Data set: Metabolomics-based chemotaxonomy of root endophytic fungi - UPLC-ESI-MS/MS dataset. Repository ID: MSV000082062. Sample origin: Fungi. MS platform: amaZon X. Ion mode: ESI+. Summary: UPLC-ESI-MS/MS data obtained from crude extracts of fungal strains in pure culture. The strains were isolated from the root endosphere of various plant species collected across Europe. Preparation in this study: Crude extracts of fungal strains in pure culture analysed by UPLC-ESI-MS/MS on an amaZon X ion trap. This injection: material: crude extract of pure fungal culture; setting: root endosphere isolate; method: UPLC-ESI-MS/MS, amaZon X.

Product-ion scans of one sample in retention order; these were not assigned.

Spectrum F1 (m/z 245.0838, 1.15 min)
* m/z=120.0463, I=100
* m/z=130.0217, I=5
* m/z=131.8968, I=4
* m/z=135.0060, I=5
* m/z=139.8654, I=5
* m/z=143.1465, I=5
* m/z=144.0238, I=15
* m/z=149.1105, I=11
* m/z=153.0214, I=13
* m/z=161.1930, I=13
* m/z=169.1782, I=7
* m/z=171.0528, I=7
* m/z=172.1211, I=7
* m/z=172.9610, I=4
* m/z=181.0607, I=7
* m/z=182.1780, I=5
* m/z=185.1081, I=9
* m/z=186.2332, I=84
* m/z=189.0612, I=10
* m/z=199.0783, I=27
* m/z=200.0705, I=7
* m/z=201.1595, I=8
* m/z=201.9902, I=5
* m/z=202.9877, I=5
* m/z=203.1456, I=5
* m/z=209.1258, I=19
* m/z=215.0588, I=53
* m/z=215.2496, I=12
* m/z=216.0457, I=4
* m/z=217.0720, I=77
* m/z=219.9281, I=6
* m/z=225.0554, I=17
* m/z=226.1921, I=10
* m/z=226.8441, I=4
* m/z=227.1373, I=8
* m/z=229.0471, I=13

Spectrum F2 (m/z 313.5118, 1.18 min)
* m/z=109.0578, I=34
* m/z=137.1256, I=64
* m/z=144.8969, I=32
* m/z=148.0070, I=100
* m/z=177.0672, I=22
* m/z=180.0844, I=39
* m/z=183.0219, I=20
* m/z=225.1811, I=16
* m/z=227.0527, I=22
* m/z=230.0842, I=24
* m/z=239.1179, I=25
* m/z=240.1490, I=15
* m/z=242.1783, I=17
* m/z=243.1781, I=15
* m/z=248.9913, I=16
* m/z=253.8995, I=20
* m/z=257.2105, I=18
* m/z=258.2056, I=29
* m/z=265.9089, I=35
* m/z=266.7717, I=19
* m/z=268.9593, I=25
* m/z=271.0260, I=34
* m/z=277.0841, I=42
* m/z=277.3012, I=22
* m/z=278.8652, I=15
* m/z=279.9852, I=100
* m/z=280.9928, I=24
* m/z=285.0207, I=30
* m/z=286.0290, I=43
* m/z=288.9547, I=16
* m/z=292.0254, I=21
* m/z=294.0347, I=17
* m/z=295.0573, I=45
* m/z=296.0190, I=24
* m/z=296.8696, I=28
* m/z=297.0667, I=21

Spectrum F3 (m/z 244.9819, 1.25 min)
* m/z=109.1341, I=14
* m/z=114.8959, I=8
* m/z=120.0827, I=100
* m/z=125.0172, I=4
* m/z=133.0687, I=7
* m/z=135.0173, I=24
* m/z=137.0588, I=7
* m/z=142.8345, I=9
* m/z=143.9492, I=9
* m/z=144.1617, I=10
* m/z=149.0220, I=5
* m/z=156.9709, I=6
* m/z=160.9902, I=4
* m/z=168.9905, I=6
* m/z=171.9904, I=6
* m/z=173.0215, I=6
* m/z=179.0844, I=10
* m/z=186.2151, I=72
* m/z=187.1106, I=13
* m/z=188.8422, I=6
* m/z=189.0249, I=10
* m/z=192.9592, I=8
* m/z=197.0405, I=5
* m/z=199.0744, I=10
* m/z=199.9285, I=8
* m/z=200.8667, I=7
* m/z=201.1103, I=14
* m/z=201.8863, I=5
* m/z=215.0880, I=50
* m/z=216.0219, I=4
* m/z=217.0675, I=67
* m/z=225.0994, I=8
* m/z=225.9482, I=4
* m/z=227.1076, I=30
* m/z=227.9281, I=6
* m/z=228.1220, I=5

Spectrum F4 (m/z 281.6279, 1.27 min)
* m/z=109.1191, I=9
* m/z=111.1242, I=4
* m/z=114.0918, I=7
* m/z=120.1038, I=3
* m/z=121.1355, I=5
* m/z=125.0927, I=6
* m/z=135.0618, I=16
* m/z=137.1080, I=3
* m/z=148.0200, I=7
* m/z=149.1462, I=12
* m/z=153.0289, I=14
* m/z=161.9708, I=3
* m/z=163.0790, I=8
* m/z=164.0020, I=4
* m/z=165.0063, I=4
* m/z=165.1868, I=4
* m/z=167.0835, I=3
* m/z=167.9619, I=4
* m/z=170.0955, I=7
* m/z=177.1664, I=10
* m/z=180.0488, I=100
* m/z=181.0179, I=19
* m/z=181.0987, I=3
* m/z=182.0648, I=7
* m/z=184.1268, I=5
* m/z=191.1805, I=5
* m/z=198.0458, I=3
* m/z=230.0915, I=6
* m/z=245.1482, I=7
* m/z=247.2171, I=54
* m/z=252.1470, I=5
* m/z=262.9644, I=4
* m/z=263.1784, I=12
* m/z=264.1628, I=4
* m/z=265.2165, I=36
* m/z=265.3242, I=4

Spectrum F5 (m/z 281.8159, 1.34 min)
* m/z=107.1119, I=3
* m/z=109.0538, I=5
* m/z=121.0433, I=7
* m/z=123.1227, I=3
* m/z=137.1792, I=2
* m/z=139.1473, I=6
* m/z=142.1252, I=3
* m/z=148.0233, I=4
* m/z=149.0736, I=8
* m/z=151.1035, I=3
* m/z=152.9903, I=11
* m/z=163.0674, I=12
* m/z=165.1148, I=3
* m/z=169.0220, I=3
* m/z=177.1013, I=7
* m/z=180.0378, I=100
* m/z=181.0170, I=13
* m/z=182.0897, I=8
* m/z=182.9921, I=4
* m/z=191.1249, I=6
* m/z=199.0278, I=3
* m/z=207.0567, I=4
* m/z=231.0939, I=4
* m/z=244.0998, I=3
* m/z=245.1901, I=12
* m/z=246.2313, I=9
* m/z=247.1828, I=52
* m/z=248.0322, I=6
* m/z=249.0527, I=3
* m/z=252.0686, I=3
* m/z=253.1906, I=3
* m/z=263.0979, I=11
* m/z=263.2725, I=3
* m/z=263.9732, I=3
* m/z=265.2228, I=47
* m/z=265.8965, I=3

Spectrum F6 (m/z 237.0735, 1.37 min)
* m/z=104.0528, I=7
* m/z=111.0793, I=20
* m/z=131.0717, I=24
* m/z=139.0208, I=9
* m/z=141.9907, I=12
* m/z=143.9905, I=14
* m/z=145.1470, I=10
* m/z=147.0622, I=7
* m/z=149.1416, I=31
* m/z=157.0639, I=12
* m/z=159.0899, I=49
* m/z=160.9604, I=10
* m/z=161.1487, I=13
* m/z=162.1467, I=11
* m/z=175.1714, I=10
* m/z=177.0172, I=19
* m/z=187.0844, I=9
* m/z=189.1054, I=37
* m/z=189.9607, I=11
* m/z=191.1076, I=52
* m/z=193.1468, I=11
* m/z=193.9602, I=16
* m/z=199.0462, I=11
* m/z=202.8970, I=16
* m/z=203.1252, I=10
* m/z=204.8918, I=8
* m/z=206.9797, I=34
* m/z=208.0197, I=31
* m/z=208.9061, I=7
* m/z=217.9907, I=25
* m/z=219.1192, I=100

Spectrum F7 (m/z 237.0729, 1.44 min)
* m/z=107.0498, I=8
* m/z=111.0551, I=12
* m/z=115.0530, I=17
* m/z=120.9846, I=29
* m/z=134.1466, I=12
* m/z=135.0602, I=19
* m/z=136.8658, I=17
* m/z=138.9955, I=14
* m/z=142.0843, I=14
* m/z=147.0848, I=9
* m/z=148.9461, I=16
* m/z=151.0526, I=25
* m/z=153.1194, I=21
* m/z=159.0678, I=42
* m/z=161.0216, I=14
* m/z=166.8976, I=19
* m/z=167.1809, I=16
* m/z=174.8660, I=10
* m/z=175.0861, I=33
* m/z=176.1169, I=11
* m/z=177.1177, I=17
* m/z=179.0331, I=17
* m/z=180.8341, I=15
* m/z=189.0755, I=100
* m/z=190.8843, I=25
* m/z=191.0953, I=28
* m/z=203.0839, I=20
* m/z=205.1780, I=15
* m/z=206.8546, I=13
* m/z=207.2363, I=31
* m/z=207.9923, I=29
* m/z=209.1159, I=8
* m/z=217.0589, I=54
* m/z=217.9127, I=19
* m/z=219.1407, I=70
* m/z=221.0214, I=13

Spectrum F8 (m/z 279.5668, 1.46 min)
* m/z=107.0628, I=4
* m/z=109.0909, I=5
* m/z=121.0759, I=6
* m/z=130.9909, I=4
* m/z=133.1779, I=4
* m/z=136.0218, I=3
* m/z=148.0082, I=9
* m/z=149.0134, I=4
* m/z=150.0354, I=4
* m/z=152.9956, I=7
* m/z=154.0190, I=9
* m/z=157.0643, I=23
* m/z=158.0455, I=4
* m/z=161.0603, I=4
* m/z=163.1198, I=4
* m/z=167.0936, I=4
* m/z=170.0130, I=4
* m/z=171.1017, I=10
* m/z=173.0174, I=4
* m/z=177.1034, I=4
* m/z=180.0247, I=100
* m/z=181.0904, I=6
* m/z=182.0935, I=24
* m/z=197.1769, I=3
* m/z=219.0256, I=6
* m/z=221.0709, I=10
* m/z=231.0686, I=12
* m/z=243.1339, I=5
* m/z=245.1644, I=6
* m/z=260.1870, I=6
* m/z=261.0299, I=5
* m/z=261.2574, I=4
* m/z=262.1677, I=6
* m/z=263.1596, I=8
* m/z=264.0311, I=33
* m/z=265.0135, I=4

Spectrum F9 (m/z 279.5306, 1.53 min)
* m/z=117.1360, I=4
* m/z=120.0788, I=4
* m/z=121.1364, I=7
* m/z=123.0597, I=5
* m/z=130.9933, I=4
* m/z=149.0580, I=8
* m/z=150.1485, I=6
* m/z=153.0567, I=14
* m/z=153.9486, I=6
* m/z=155.0268, I=4
* m/z=157.1032, I=15
* m/z=161.0881, I=8
* m/z=167.0326, I=5
* m/z=168.1013, I=7
* m/z=171.1580, I=7
* m/z=179.1452, I=5
* m/z=180.0366, I=100
* m/z=182.0374, I=17
* m/z=187.1408, I=4
* m/z=189.1151, I=4
* m/z=192.0843, I=4
* m/z=200.0590, I=5
* m/z=218.0515, I=6
* m/z=218.9820, I=8
* m/z=225.1490, I=4
* m/z=243.0573, I=12
* m/z=245.2719, I=6
* m/z=248.0667, I=7
* m/z=250.0052, I=5
* m/z=252.0418, I=4
* m/z=260.1127, I=4
* m/z=261.1708, I=11
* m/z=262.1693, I=10
* m/z=263.1942, I=5
* m/z=264.0540, I=22
* m/z=265.0228, I=7

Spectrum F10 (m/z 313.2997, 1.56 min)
* m/z=101.0107, I=18
* m/z=109.0117, I=71
* m/z=130.0840, I=29
* m/z=133.1327, I=58
* m/z=137.0450, I=61
* m/z=151.1495, I=32
* m/z=163.0336, I=27
* m/z=172.1780, I=18
* m/z=177.0534, I=16
* m/z=199.1000, I=29
* m/z=215.0955, I=28
* m/z=219.2718, I=18
* m/z=235.1167, I=33
* m/z=235.8953, I=30
* m/z=237.0658, I=66
* m/z=239.1468, I=21
* m/z=242.1710, I=23
* m/z=248.9594, I=31
* m/z=253.8228, I=49
* m/z=257.2572, I=50
* m/z=266.9910, I=19
* m/z=270.9597, I=59
* m/z=274.0839, I=17
* m/z=276.2687, I=58
* m/z=277.1024, I=100
* m/z=282.0459, I=20
* m/z=291.9908, I=21
* m/z=292.7404, I=20
* m/z=293.1620, I=23
* m/z=294.0261, I=73
* m/z=294.8539, I=24
* m/z=295.3143, I=70
* m/z=295.8658, I=30
* m/z=296.2705, I=29
* m/z=300.2087, I=15
* m/z=305.0863, I=54

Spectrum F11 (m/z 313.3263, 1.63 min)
* m/z=123.0684, I=22
* m/z=133.0169, I=33
* m/z=135.0350, I=33
* m/z=137.0739, I=46
* m/z=145.0704, I=27
* m/z=151.0761, I=30
* m/z=159.0882, I=66
* m/z=164.9647, I=25
* m/z=175.0517, I=26
* m/z=177.0479, I=21
* m/z=179.1610, I=31
* m/z=209.9221, I=33
* m/z=217.0318, I=38
* m/z=219.1809, I=21
* m/z=221.2303, I=48
* m/z=222.2266, I=39
* m/z=233.9424, I=37
* m/z=237.1809, I=32
* m/z=239.2132, I=94
* m/z=245.3032, I=21
* m/z=251.0530, I=26
* m/z=253.9184, I=64
* m/z=257.2619, I=32
* m/z=267.1566, I=34
* m/z=267.9597, I=32
* m/z=269.0357, I=59
* m/z=276.3072, I=28
* m/z=277.1004, I=29
* m/z=278.1285, I=23
* m/z=279.2119, I=44
* m/z=293.1400, I=34
* m/z=294.1660, I=100
* m/z=294.9604, I=55
* m/z=295.1725, I=44
* m/z=295.9182, I=93
* m/z=296.3498, I=48

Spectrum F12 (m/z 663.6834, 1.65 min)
* m/z=334.0452, I=5
* m/z=336.0649, I=5
* m/z=338.0844, I=3
* m/z=348.1784, I=3
* m/z=495.2838, I=26
* m/z=495.4716, I=4
* m/z=496.2680, I=9
* m/z=497.2374, I=7
* m/z=532.0843, I=7
* m/z=533.8685, I=3
* m/z=550.7936, I=4
* m/z=551.3148, I=94
* m/z=552.2291, I=44
* m/z=553.2399, I=9
* m/z=554.9923, I=4
* m/z=587.7172, I=3
* m/z=599.8022, I=3
* m/z=600.0228, I=5
* m/z=601.0707, I=6
* m/z=607.3005, I=100
* m/z=607.8737, I=3
* m/z=608.3021, I=24
* m/z=608.6348, I=3
* m/z=616.0424, I=6
* m/z=617.6940, I=4
* m/z=618.9817, I=5
* m/z=622.8045, I=5
* m/z=626.4105, I=3
* m/z=628.4163, I=7
* m/z=629.1785, I=5
* m/z=630.3369, I=5
* m/z=643.8769, I=5
* m/z=644.9801, I=4
* m/z=646.1794, I=3
* m/z=647.2926, I=4
* m/z=648.1082, I=3
